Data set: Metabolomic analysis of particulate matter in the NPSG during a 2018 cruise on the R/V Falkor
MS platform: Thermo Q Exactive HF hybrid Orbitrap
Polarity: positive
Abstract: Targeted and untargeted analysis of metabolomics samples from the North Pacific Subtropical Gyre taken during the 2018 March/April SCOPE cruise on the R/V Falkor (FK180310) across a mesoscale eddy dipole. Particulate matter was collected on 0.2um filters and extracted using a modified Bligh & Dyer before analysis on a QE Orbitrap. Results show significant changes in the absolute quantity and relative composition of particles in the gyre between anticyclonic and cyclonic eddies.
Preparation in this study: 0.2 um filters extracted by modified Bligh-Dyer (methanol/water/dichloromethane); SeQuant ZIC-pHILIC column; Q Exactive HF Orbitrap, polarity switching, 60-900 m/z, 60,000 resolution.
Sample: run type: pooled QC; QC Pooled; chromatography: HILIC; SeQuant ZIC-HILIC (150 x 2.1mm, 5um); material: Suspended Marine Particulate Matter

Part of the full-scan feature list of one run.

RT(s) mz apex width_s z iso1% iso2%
1272 552.811 9.4e6 59 1 7 4
1272 610.866 5.1e6 67 - - -
1272 530.831 4.3e6 49 - - -
1272 592.803 3.3e6 54 1 10 26
1272 698.794 2.9e6 55 - - -
1272 782.776 1.7e6 43 - - -
1272 764.739 1.5e6 46 - - -
1272 667.794 8.6e5 34 - - -
1272 499.828 7.9e5 26 - - -
1272 466.843 7.7e5 87 - - -
1272 739.313 5.0e5 40 - - -
1272 655.331 4.7e5 26 - - -
1272 94.546 3.6e5 11 - - -
1272 382.905 3.4e5 71 - - -
1272 572.852 3.3e5 67 - - -
1273 402.882 1.5e7 79 - - -
1273 235.921 2.7e6 81 - - -
1273 549.869 8.5e5 49 - - -
1273 875.776 6.9e5 37 - - -
1273 487.868 6.8e5 54 - - -
1273 634.852 3.9e5 43 - - -
1274 855.766 5.6e5 33 - - -
1274 404.887 4.5e5 68 - - -
1274 593.832 4.4e5 43 - - -
1274 706.841 4.0e5 8 - - -
1276 94.046 3.2e6 11 - - -
1276 297.922 7.8e5 71 - - -
1276 302.905 6.1e5 27 - - -
1276 94.546 4.9e5 11 - - -
1276 865.286 3.6e5 18 - - -
1277 314.903 5.3e6 80 - - -
1277 658.775 3.6e6 49 1 11 -
1277 541.819 1.4e6 43 - - -
1277 447.850 1.0e6 65 - - -
1277 645.811 9.1e5 42 - - -
1277 802.783 8.6e5 30 - - -
1277 571.851 8.4e5 41 - - -
1277 739.815 6.1e5 51 1 28 -
1277 611.869 5.4e5 47 - - -
1277 854.796 4.5e5 16 - - -
1277 779.833 3.9e5 46 1 48 -
1277 877.748 3.7e5 28 - - -
1277 380.900 1.1e7 80 - - -
1277 800.812 6.6e6 48 - - -
1277 884.795 3.0e6 47 - - -
1277 698.766 1.1e6 47 - - -
1277 771.784 7.7e5 31 - - -
1277 425.868 7.6e5 34 - - -
1277 625.797 6.5e5 36 - - -
1277 793.766 5.5e5 27 - - -
1277 466.857 5.4e5 21 - - -
1277 157.084 5.0e5 32 - - -
1277 170.950 5.0e5 86 - - -
1277 708.313 4.2e5 20 2 56 -
1277 750.303 3.8e5 10 - - -
1277 700.766 3.8e5 17 - - -
1277 846.748 3.6e5 22 - - -
1277 718.835 3.5e5 17 - - -
1278 64.016 1.8e7 27 - - -
1278 358.919 3.9e6 82 1 8 -
1278 105.043 1.6e6 18 - - -
1278 862.813 1.4e6 47 1 16 -
1278 106.972 4.3e5 20 - - -
1279 705.839 2.2e6 26 - - -
1279 747.830 1.6e6 21 - - -
1279 707.812 1.3e6 42 - - -
1279 78.956 1.0e6 26 - - -
1279 82.538 8.6e5 25 - - -
1279 403.886 7.8e5 71 - - -
1279 751.775 5.0e5 20 - - -
1279 236.933 4.2e5 19 - - -
1280 643.839 3.0e6 39 1 12 -
1280 769.812 3.0e6 41 - - -
1280 811.803 2.5e6 41 1 18 -
1280 621.857 1.5e6 27 - - -
1280 583.811 7.3e5 30 - - -
1280 675.341 6.9e5 31 2 67 -
1280 644.340 5.6e5 24 2 65 -
1280 682.826 5.4e5 16 - - -
1280 236.072 3.5e5 32 - - -
1280 832.314 3.5e5 25 - - -
1281 168.946 5.3e7 87 1 1 -
1281 296.918 1.7e7 86 - - -
1281 486.839 1.1e7 59 - - -
1281 486.865 1.0e7 67 - - -
1281 632.848 1.0e7 58 - - -
1281 760.794 1.9e6 49 - - -
1281 559.856 1.5e6 26 1 13 -
1281 656.802 1.1e6 26 - - -
1281 605.793 8.4e5 26 - - -
1281 770.314 7.6e5 21 - - -
1281 477.846 6.9e5 12 - - -
1281 517.865 5.3e5 24 - - -
1281 393.864 5.0e5 20 - - -
1281 697.322 4.7e5 30 2 53 -
1281 781.304 4.6e5 26 - - -
1281 127.970 3.9e5 15 - - -
1281 792.295 3.6e5 25 - - -
1282 128.954 4.2e8 88 - - -
1282 234.918 1.1e8 86 - - -
1282 274.910 8.9e7 83 1 3 -
1282 548.865 9.9e6 67 - - -
1282 716.830 8.9e6 58 - - -
1282 570.847 8.9e6 59 - - -
1282 208.939 7.4e6 86 - - -
1282 654.830 7.2e6 55 1 11 -
1282 694.848 4.6e6 64 - - -
1282 676.811 4.5e6 48 1 9 5
1282 614.812 4.1e6 47 - - -
1282 94.046 3.9e6 11 - - -
1282 636.794 3.8e6 47 - - -
1282 822.794 3.3e6 47 - - -
1282 685.830 3.1e6 43 - - -
1282 590.857 2.0e6 39 - - -
1282 623.829 1.4e6 43 - - -
1282 634.820 1.1e6 31 - - -
1282 603.819 1.0e6 42 - - -
1282 718.802 9.8e5 30 - - -
1282 550.838 9.3e5 26 - - -
1282 687.802 7.9e5 37 - - -
1282 686.332 7.7e5 22 - - -
1282 729.794 7.4e5 26 - - -
1282 579.865 6.7e5 26 - - -
1282 633.349 6.2e5 15 - - -
1282 211.952 4.8e5 19 - - -
1282 885.797 4.4e5 47 - - -
1282 455.865 4.2e5 15 - - -
1283 446.846 1.9e7 67 - - -
1283 526.884 1.2e7 79 1 8 -
1283 508.847 6.1e6 60 1 10 5
1283 592.829 5.4e6 59 - - -
1283 252.928 5.2e6 83 - - -
1283 674.839 3.4e6 43 - - -
1283 354.895 2.2e6 71 - - -
1283 720.776 2.1e6 55 - - -
1283 442.901 1.9e6 72 - - -
1283 581.838 1.8e6 26 - - -
1283 749.803 1.3e6 37 1 15 -
1283 742.757 1.1e6 58 - - -
1283 791.794 1.1e6 42 1 26 -
1283 831.813 1.0e6 34 - - -
1283 342.886 9.5e5 71 - - -
1283 169.980 9.0e5 81 - - -
1283 519.839 8.1e5 26 - - -
1283 717.332 7.6e5 38 - - -
1283 398.886 6.2e5 46 - - -
1283 602.349 4.7e5 30 2 65 -
1283 843.806 4.5e5 27 - - -
1283 870.702 4.1e5 30 - - -
1283 762.765 4.0e5 26 - - -
1283 711.757 3.9e5 26 - - -
1283 488.869 3.6e5 57 - - -
1283 830.780 3.6e5 15 - - -
1283 591.358 3.4e5 19 - - -
1283 613.339 3.4e5 16 - - -
1284 420.867 3.1e6 66 - - -
1284 665.820 1.5e6 47 1 22 -
1284 539.847 1.2e6 30 - - -
1284 873.804 7.1e5 34 - - -
1284 488.841 5.3e5 20 - - -
1284 102.034 4.2e5 12 - - -
1284 664.349 3.4e5 26 - - -
1284 696.821 2.1e6 27 - - -
1284 864.784 1.2e6 43 - - -
1284 833.785 1.1e6 26 1 19 -
1284 813.776 7.2e5 23 - - -
1284 435.856 6.8e5 24 - - -
1284 709.784 6.5e5 26 - - -
1285 382.879 6.4e5 49 - - -
1285 886.765 4.2e5 19 - - -
1286 759.323 7.8e5 34 - - -
1286 770.814 4.6e5 28 - - -
1286 466.887 4.2e5 60 - - -
1287 758.821 3.3e6 42 - - -
1287 826.739 1.2e6 46 - - -
1287 843.305 6.3e5 41 - - -
1287 65.020 4.8e5 25 - - -
1287 815.748 4.1e5 27 - - -
1288 738.812 4.5e6 50 - - -
1288 727.821 3.0e6 38 - - -
1288 601.847 2.7e6 27 - - -
1288 853.794 2.2e6 38 - - -
1288 663.848 1.8e6 43 1 15 -
1288 717.833 9.8e5 43 - - -
1288 105.988 5.5e5 23 - - -
1288 740.784 5.2e5 38 - - -
1288 357.908 5.1e5 20 - - -
1288 824.765 4.9e5 30 - - -
1288 550.870 4.6e5 57 - - -
1288 127.970 4.2e5 5 - - -
1288 748.332 3.9e5 35 2 66 -
1288 342.898 3.7e5 26 - - -
1288 94.547 3.5e5 18 - - -
1289 340.882 4.7e7 79 1 4 -
1289 274.936 3.8e6 86 - - -
1289 842.804 2.6e6 41 - - -
1289 612.838 1.9e6 43 - - -
1289 780.802 1.9e6 41 - - -
1289 804.759 1.7e6 47 - - -
1289 789.822 1.4e6 41 - - -
1289 844.775 1.2e6 44 - - -
1289 633.851 1.0e6 49 - - -
1289 528.856 9.6e5 38 - - -
1289 251.944 8.9e5 19 - - -
1289 317.916 8.9e5 19 - - -
1289 497.856 8.7e5 26 - - -
1289 728.323 7.8e5 15 - - -
1289 801.314 7.3e5 26 - - -
1289 812.305 7.3e5 27 - - -
1289 128.576 5.1e5 6 - - -
1289 777.799 4.9e5 4 - - -
1289 413.860 4.8e5 23 - - -
1289 678.777 4.7e5 47 - - -
1289 426.869 4.2e5 54 - - -
1289 651.825 3.7e5 24 - - -
1290 62.982 5.5e7 83 - - -
1290 212.936 6.0e6 86 1 3 -
1290 129.957 4.8e6 88 - - -
1290 130.958 3.0e6 88 - - -
1290 319.904 9.2e5 77 - - -
1290 561.830 9.1e5 38 - - -
1290 854.296 6.5e5 43 - - -
1290 759.823 5.6e5 33 - - -
1290 104.009 5.2e5 17 - - -
1290 695.852 5.1e5 48 1 46 -
1290 129.332 5.1e5 6 - - -
1290 735.808 4.8e5 7 - - -
1290 819.789 4.1e5 45 - - -
1290 298.923 3.9e5 65 - - -
1290 790.324 3.5e5 4 - - -
1290 408.869 3.4e5 30 - - -
1292 73.077 1.3e6 4 - - -
1292 85.077 1.1e6 5 - - -
1292 83.061 1.0e6 4 - - -
1292 87.092 7.7e5 3 - - -
1292 74.061 6.0e5 3 - - -
1293 149.082 8.5e5 3 1 8 -
1293 167.093 4.7e5 3 1 7 -
1293 67.030 3.5e5 3 - - -
